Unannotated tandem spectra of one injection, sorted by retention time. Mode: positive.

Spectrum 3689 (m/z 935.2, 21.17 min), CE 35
511.8	248
586.2	211
641.3	320
684.2	343
759.4	214
854.4	1000
902.3	87
903.3	228
920.2	190

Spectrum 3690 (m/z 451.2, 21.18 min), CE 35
273.2	231
289.2	230
291.1	137
309.5	149
314.3	266
332.2	175
336.9	219
348.8	127
354.2	346
355.6	135
361.3	380
363.3	1000
370.3	411
407.0	121
415.2	624
433.2	502
440.6	169
451.0	180

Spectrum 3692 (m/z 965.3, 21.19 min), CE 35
461.8	247
491.1	259
745.7	177
869.2	223
905.8	580
937.5	1000
947.0	327
947.6	331

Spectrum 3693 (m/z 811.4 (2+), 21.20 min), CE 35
666.2	140
666.9	54
680.2	507
680.9	216
722.8	106
728.0	81
736.4	106
737.0	1000
737.9	52
788.5	252
793.6	122
995.4	51
1066.5	84
1164.5	108
1165.5	185
1166.6	56
1221.8	49
1222.6	61

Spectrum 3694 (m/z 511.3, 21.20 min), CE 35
333.1	500
334.0	404
335.1	668
349.0	447
379.2	227
397.5	273
408.8	187
412.1	192
421.3	434
422.6	304
429.2	198
433.1	422
443.8	323
445.1	449
456.6	314
466.8	231
485.6	213
493.1	1000

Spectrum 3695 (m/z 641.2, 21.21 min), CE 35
302.1	43
317.2	1000
429.2	114
433.1	30
479.0	75
502.2	32
609.0	85
613.3	64
623.3	160

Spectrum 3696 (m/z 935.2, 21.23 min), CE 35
305.5	653
424.4	170
664.2	514
755.2	991
863.5	1000
902.7	170
917.2	395

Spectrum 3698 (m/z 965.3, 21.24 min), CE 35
357.4	235
663.0	105
739.3	122
771.3	190
791.3	387
803.4	117
838.0	384
874.1	649
900.3	245
907.3	45
913.4	1000
915.5	563
947.0	249

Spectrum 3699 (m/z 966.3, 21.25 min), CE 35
374.5	434
376.0	1000
466.0	449
626.8	558
628.5	756
634.4	243
642.2	525
647.7	207
679.9	422
692.1	679
740.4	506
754.4	146
862.4	194
901.9	506
916.2	699
930.0	377
934.6	531

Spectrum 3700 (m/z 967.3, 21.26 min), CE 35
332.9	168
339.1	116
465.4	216
692.2	527
735.2	75
781.1	112
919.3	49
935.2	422
949.3	257
950.3	672
952.5	319
953.6	1000

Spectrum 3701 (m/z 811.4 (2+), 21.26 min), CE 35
666.4	163
680.2	442
680.9	156
722.8	100
723.6	75
728.0	86
736.7	1000
737.4	263
738.0	55
788.3	174
789.0	89
793.6	105
1066.4	80
1164.5	56
1165.5	169
1166.6	69
1221.7	54
1222.6	83

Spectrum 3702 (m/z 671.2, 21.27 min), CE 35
332.2	42
347.1	1000
509.0	71

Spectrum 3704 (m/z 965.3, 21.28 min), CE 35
653.4	360
660.2	529
739.6	296
884.1	665
900.1	654
914.7	649
927.6	1000
947.6	515

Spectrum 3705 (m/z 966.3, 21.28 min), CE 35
277.9	459
332.0	562
339.5	219
375.5	461
385.2	144
411.2	238
465.2	277
627.2	146
635.1	128
664.1	453
665.3	354
893.2	426
915.1	347
934.4	1000
938.3	488

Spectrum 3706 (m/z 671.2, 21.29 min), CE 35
332.1	47
347.1	1000
508.9	67

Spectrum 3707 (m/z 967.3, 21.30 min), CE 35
444.1	125
586.3	400
636.2	136
654.8	1000
790.7	269
905.9	685
949.2	469

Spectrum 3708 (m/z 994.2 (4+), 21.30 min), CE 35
936.7	147
953.6	332
957.8	162
965.8	275
966.6	209
976.7	213
978.9	304
981.0	175
1209.8	177
1211.0	282
1242.3	150
1243.2	156
1244.2	160
1247.9	317
1249.1	1000
1274.5	321
1276.8	563
1293.5	301

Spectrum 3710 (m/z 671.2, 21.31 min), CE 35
332.1	41
347.1	1000
509.0	57

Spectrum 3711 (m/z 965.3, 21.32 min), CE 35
356.8	255
371.2	215
630.8	199
766.4	243
830.3	236
851.2	245
882.6	346
899.7	426
905.6	504
915.3	244
917.0	580
920.9	206
926.8	357
929.3	432
931.8	400
932.7	344
936.5	564
949.3	1000

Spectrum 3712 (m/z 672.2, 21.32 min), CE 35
332.2	43
347.1	690
348.1	1000
492.1	36
508.9	33
509.9	105

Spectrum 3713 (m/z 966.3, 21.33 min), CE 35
469.6	66
560.6	125
635.0	268
661.3	161
724.7	132
856.7	553
897.3	151
905.0	87
907.3	234
916.3	58
920.7	173
922.6	690
940.9	617
947.0	95
948.5	590
952.5	1000

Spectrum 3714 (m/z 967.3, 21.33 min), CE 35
759.5	565
807.5	278
924.5	177
927.2	1000
935.0	252
948.1	471

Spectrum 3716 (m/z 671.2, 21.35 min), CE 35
332.0	38
347.1	1000
509.0	56

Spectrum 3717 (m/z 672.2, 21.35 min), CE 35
332.1	47
333.2	42
347.1	808
348.2	1000
509.0	52
510.1	79

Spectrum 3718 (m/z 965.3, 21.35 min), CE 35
587.5	241
740.3	134
809.1	190
868.1	240
877.9	345
890.9	369
895.8	293
897.7	398
899.2	282
902.2	207
908.7	655
909.3	299
925.6	399
926.8	167
928.5	521
932.6	1000
937.0	875
940.6	520

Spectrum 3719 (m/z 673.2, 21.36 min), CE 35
332.1	56
334.2	45
347.1	842
348.2	842
349.1	1000
493.1	48
510.2	48
511.0	96

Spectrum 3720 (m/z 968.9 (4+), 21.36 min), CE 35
908.4	249
909.2	207
936.7	393
940.2	289
941.2	500
949.3	556
951.7	318
953.9	1000
1139.2	217
1225.7	218
1231.4	292
1237.4	594
1243.0	329
1243.7	439
1248.2	421
1253.9	353
1254.7	226
1260.2	212

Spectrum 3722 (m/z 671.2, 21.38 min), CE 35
332.1	52
347.1	1000
508.9	64

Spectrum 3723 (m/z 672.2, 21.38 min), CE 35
333.2	39
347.1	738
348.2	1000
492.1	37
509.9	86

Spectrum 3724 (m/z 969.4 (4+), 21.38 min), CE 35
908.7	406
928.4	453
932.3	310
933.1	361
936.1	377
936.8	418
940.0	300
953.6	1000
956.0	738
1172.5	295
1211.3	287
1229.0	358
1231.0	285
1237.4	379
1242.6	359
1243.6	648
1248.4	756
1253.9	650

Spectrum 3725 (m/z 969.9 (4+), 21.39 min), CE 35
908.8	666
924.5	508
928.5	557
933.0	588
936.9	690
941.0	605
951.9	883
953.5	873
954.3	578
956.4	1000
1116.4	392
1167.2	407
1191.9	434
1231.9	400
1244.0	996
1248.7	717
1249.4	650
1253.8	511

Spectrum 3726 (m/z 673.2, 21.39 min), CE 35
347.2	729
348.1	680
349.1	1000
391.0	33
493.2	48
510.2	37
510.9	124

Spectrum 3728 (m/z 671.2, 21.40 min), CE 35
332.1	50
347.1	1000
508.8	70

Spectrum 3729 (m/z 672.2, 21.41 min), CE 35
332.1	47
333.1	59
347.1	739
348.2	1000
492.1	47
496.1	31
508.8	41
510.1	127

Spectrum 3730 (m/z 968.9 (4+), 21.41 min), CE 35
908.3	333
915.9	258
932.5	952
933.5	244
945.1	245
949.4	330
950.7	467
951.7	455
953.5	1000
956.3	258
1168.1	268
1210.5	408
1237.6	355
1240.8	303
1243.2	562
1248.0	410
1253.8	377
1254.7	412

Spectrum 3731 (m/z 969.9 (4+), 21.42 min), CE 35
900.3	513
904.1	669
909.0	578
932.8	645
937.3	705
952.0	500
953.4	473
954.1	1000
956.4	718
1210.9	503
1232.1	952
1237.8	757
1240.9	434
1242.7	420
1243.7	784
1248.9	753
1254.4	617
1255.2	515

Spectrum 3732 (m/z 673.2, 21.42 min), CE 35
347.1	1000
348.1	781
349.1	882
493.3	70
497.3	48
510.0	118
510.9	114
655.0	50

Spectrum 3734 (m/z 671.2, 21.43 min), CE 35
332.1	49
347.1	1000
495.3	38
508.9	63

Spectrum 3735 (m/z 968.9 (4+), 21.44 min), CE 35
904.0	441
932.4	482
940.0	357
940.8	621
944.7	504
951.7	627
953.4	1000
955.9	376
1170.2	331
1178.5	293
1202.3	292
1237.0	360
1237.9	292
1242.8	354
1247.6	425
1248.5	528
1253.4	326
1254.6	383

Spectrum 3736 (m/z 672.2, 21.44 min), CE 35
333.0	60
347.2	851
348.1	1000
390.2	32
452.2	51
492.2	46
495.4	130
496.2	249
509.9	126

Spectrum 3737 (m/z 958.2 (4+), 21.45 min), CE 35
897.9	573
917.9	455
921.5	477
924.8	495
925.7	454
929.7	643
937.7	533
942.9	878
945.1	812
1193.8	458
1222.6	394
1223.2	403
1228.5	681
1229.4	801
1233.9	1000
1234.7	759
1239.6	798
1240.3	521

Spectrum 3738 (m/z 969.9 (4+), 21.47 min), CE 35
932.5	398
937.0	717
937.7	440
940.2	718
941.2	567
949.7	597
951.7	709
953.6	1000
954.2	421
956.2	826
1199.4	441
1210.9	427
1237.4	824
1243.2	810
1244.0	480
1248.9	944
1253.8	462
1254.6	668

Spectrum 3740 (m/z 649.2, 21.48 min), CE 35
207.3	618
224.9	1000
437.2	431
455.0	534
472.7	581
473.3	428
494.7	182
502.2	352
567.9	339
576.8	186
583.2	348
587.4	253
597.8	364
606.4	584
623.6	276
624.6	359
627.1	175
631.2	359

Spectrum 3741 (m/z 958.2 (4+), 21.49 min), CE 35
917.4	209
921.0	393
922.1	204
923.3	354
929.7	239
938.4	284
940.3	229
942.7	639
1161.5	240
1185.4	194
1190.6	176
1196.6	212
1210.7	301
1222.6	255
1223.5	372
1229.1	583
1234.3	1000
1240.2	563

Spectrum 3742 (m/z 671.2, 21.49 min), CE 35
332.0	50
347.1	1000
495.1	142
509.1	53

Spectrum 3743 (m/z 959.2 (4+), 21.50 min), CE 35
878.8	181
917.9	330
919.1	235
922.5	356
926.2	190
929.9	275
930.9	206
934.3	277
942.9	421
943.5	329
1213.9	182
1222.8	224
1223.6	229
1229.3	301
1234.6	1000
1239.3	236
1240.5	522
1246.0	254

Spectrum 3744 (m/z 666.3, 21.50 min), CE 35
189.2	428
207.1	447
240.0	212
328.2	208
423.8	365
424.9	790
437.1	256
472.4	1000
542.8	207
578.5	368
630.0	646
631.2	474
634.3	391
647.5	234
648.8	816
649.8	316
650.5	240
656.7	840

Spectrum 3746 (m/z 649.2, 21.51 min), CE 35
207.3	583
225.0	1000
235.3	146
293.4	153
392.4	265
464.5	360
473.1	724
487.2	196
494.7	122
524.1	328
558.2	202
582.1	124
583.0	452
604.8	178
613.1	192
615.0	162
631.1	365
641.9	169

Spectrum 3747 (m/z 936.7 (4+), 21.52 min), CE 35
880.6	327
886.1	347
900.8	596
904.0	503
905.2	488
909.0	880
913.0	294
921.6	716
1116.2	479
1133.1	308
1163.0	436
1168.0	378
1175.1	317
1198.0	394
1200.4	681
1206.0	313
1211.5	1000
1216.8	473

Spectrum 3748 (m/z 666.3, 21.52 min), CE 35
207.1	323
311.0	253
328.2	188
404.3	219
443.8	398
472.7	283
485.2	216
493.1	302
532.3	556
533.2	330
541.5	193
577.1	195
578.5	497
584.7	238
601.6	225
629.5	352
641.4	282
648.4	1000

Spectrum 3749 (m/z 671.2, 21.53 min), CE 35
332.1	40
347.1	1000
495.2	124
509.0	65

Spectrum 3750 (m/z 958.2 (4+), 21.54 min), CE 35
897.6	632
918.4	354
921.4	698
925.7	658
926.3	399
929.7	361
930.8	324
938.4	296
939.9	355
940.9	299
942.6	902
1191.1	328
1223.0	345
1228.1	304
1228.9	737
1233.8	1000
1234.6	467
1239.8	916

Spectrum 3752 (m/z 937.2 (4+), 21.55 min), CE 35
900.0	446
905.1	762
908.2	512
909.0	879
911.5	341
921.3	1000
923.6	343
1093.5	345
1162.7	325
1168.3	608
1197.7	388
1200.4	683
1201.1	567
1205.2	333
1211.2	550
1212.0	355
1216.6	324
1217.3	317

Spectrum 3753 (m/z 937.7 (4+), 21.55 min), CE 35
896.5	324
900.3	527
904.8	507
908.3	514
909.3	551
914.5	291
919.5	267
921.8	564
1133.8	317
1171.7	400
1179.4	291
1192.2	292
1198.1	523
1200.8	1000
1206.0	346
1206.9	287
1211.7	660
1217.2	467

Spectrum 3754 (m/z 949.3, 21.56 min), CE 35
440.3	166
700.8	391
714.3	410
737.4	718
752.5	551
786.0	309
850.3	730
876.6	538
922.8	1000
930.4	366
931.5	166

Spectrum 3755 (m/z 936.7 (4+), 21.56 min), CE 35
849.9	245
875.3	198
878.7	199
881.9	189
901.5	377
904.5	194
908.2	770
918.1	278
921.0	383
1151.8	345
1167.2	218
1176.9	218
1194.4	187
1197.4	343
1200.1	1000
1205.1	327
1210.3	332
1216.4	199

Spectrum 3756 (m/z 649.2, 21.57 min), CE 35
211.0	174
225.3	657
227.0	225
273.3	293
357.0	293
383.5	801
388.2	181
451.2	197
485.3	386
486.7	179
494.5	1000
518.2	462
537.3	653
573.4	263
617.2	730
630.5	464
631.5	903
633.0	794

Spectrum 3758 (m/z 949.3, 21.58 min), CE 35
479.2	118
663.5	190
715.6	167
802.8	123
820.6	298
829.7	186
847.5	323
920.3	1000
923.3	286
931.3	345
933.1	491

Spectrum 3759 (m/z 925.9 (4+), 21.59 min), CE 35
871.2	211
875.2	201
889.8	413
893.2	301
898.1	741
901.7	257
910.5	217
1102.1	217
1153.7	301
1173.4	266
1183.6	338
1186.4	895
1187.8	224
1191.0	227
1191.7	196
1192.7	203
1197.3	1000
1202.8	198

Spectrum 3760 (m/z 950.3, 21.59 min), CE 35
525.1	206
645.2	250
816.7	464
829.8	257
846.2	203
875.7	222
884.8	435
909.9	335
915.0	188
918.3	261
921.3	181
925.0	464
929.8	254
931.7	329
933.5	1000
934.6	283
935.4	777
936.5	611

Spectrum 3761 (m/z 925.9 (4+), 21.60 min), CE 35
867.3	256
875.1	180
880.3	253
889.3	248
892.6	302
893.5	334
897.5	497
904.2	175
910.4	170
911.9	174
1153.5	258
1156.5	299
1166.6	185
1180.1	183
1183.1	297
1186.0	318
1196.8	1000
1202.0	458

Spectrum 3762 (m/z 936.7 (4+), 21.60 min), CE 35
900.6	560
904.4	828
908.1	534
908.8	570
912.5	318
918.5	286
921.5	344
923.3	302
1162.2	307
1167.4	292
1178.6	297
1195.0	348
1197.3	294
1199.8	423
1200.6	643
1206.1	351
1211.3	1000
1216.9	427

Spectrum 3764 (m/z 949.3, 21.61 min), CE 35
382.4	485
729.7	174
748.0	260
787.4	273
810.1	736
894.4	1000
896.6	247
901.2	775
910.0	851

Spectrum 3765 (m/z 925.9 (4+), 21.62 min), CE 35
878.6	274
886.8	282
889.9	237
890.9	398
894.4	473
898.2	810
901.9	317
910.6	270
1118.9	274
1126.3	235
1153.3	415
1157.0	262
1180.6	243
1184.0	280
1185.4	323
1186.3	1000
1197.1	832
1202.8	380

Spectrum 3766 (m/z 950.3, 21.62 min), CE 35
425.2	77
435.5	160
438.5	381
472.1	110
860.8	68
881.8	220
888.4	127
906.7	268
918.2	420
924.9	970
925.6	315
932.2	255
935.7	767
937.7	1000

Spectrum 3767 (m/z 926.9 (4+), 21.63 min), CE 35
875.7	203
889.8	224
890.9	298
894.1	296
897.8	480
898.5	311
902.3	218
910.8	260
1084.7	216
1121.7	259
1148.3	188
1174.3	202
1183.9	214
1186.2	469
1186.9	450
1191.7	291
1197.5	1000
1202.9	512

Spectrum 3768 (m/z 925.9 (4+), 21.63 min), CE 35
865.8	260
885.8	283
890.3	327
897.2	1000
898.0	410
901.5	504
910.4	281
1118.2	365
1120.9	454
1126.8	333
1153.3	424
1156.7	256
1159.9	285
1185.7	981
1191.9	426
1195.8	275
1196.9	804
1201.9	289

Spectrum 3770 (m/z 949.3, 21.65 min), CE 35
359.1	204
427.3	226
479.2	256
724.2	356
754.3	116
787.0	122
869.0	204
916.3	72
925.3	1000

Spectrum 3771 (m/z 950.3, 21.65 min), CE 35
624.2	378
716.8	188
738.1	539
741.6	850
773.2	142
887.2	1000
888.3	481

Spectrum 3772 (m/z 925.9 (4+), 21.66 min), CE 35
889.8	184
890.9	274
898.0	951
901.6	274
911.1	188
1119.1	167
1121.5	212
1138.0	192
1147.7	303
1153.7	333
1173.9	269
1180.1	186
1183.2	315
1185.5	368
1186.2	562
1191.2	328
1197.2	1000
1202.2	306

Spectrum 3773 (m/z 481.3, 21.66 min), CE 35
303.1	177
371.3	756
427.3	168
445.2	1000
463.1	271

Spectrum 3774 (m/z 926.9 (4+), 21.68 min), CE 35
889.3	285
890.1	349
890.9	344
894.0	512
897.8	522
898.5	740
910.7	284
1138.1	275
1150.9	264
1154.6	260
1174.3	269
1183.6	328
1185.9	552
1186.7	658
1191.5	381
1197.3	1000
1198.1	292
1202.6	421

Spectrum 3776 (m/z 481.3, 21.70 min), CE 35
303.2	182
371.2	958
427.2	155
445.1	1000
463.2	291

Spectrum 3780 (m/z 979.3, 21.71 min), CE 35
479.4	1000
555.2	402
731.5	309

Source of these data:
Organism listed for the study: Spinacia oleracea
Mass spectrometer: LTQ-FT (Thermo Fisher Scientific)
This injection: cultivar: Kurohaminstarland; tissue: leaf; organism: Spinacia oleracea
Title: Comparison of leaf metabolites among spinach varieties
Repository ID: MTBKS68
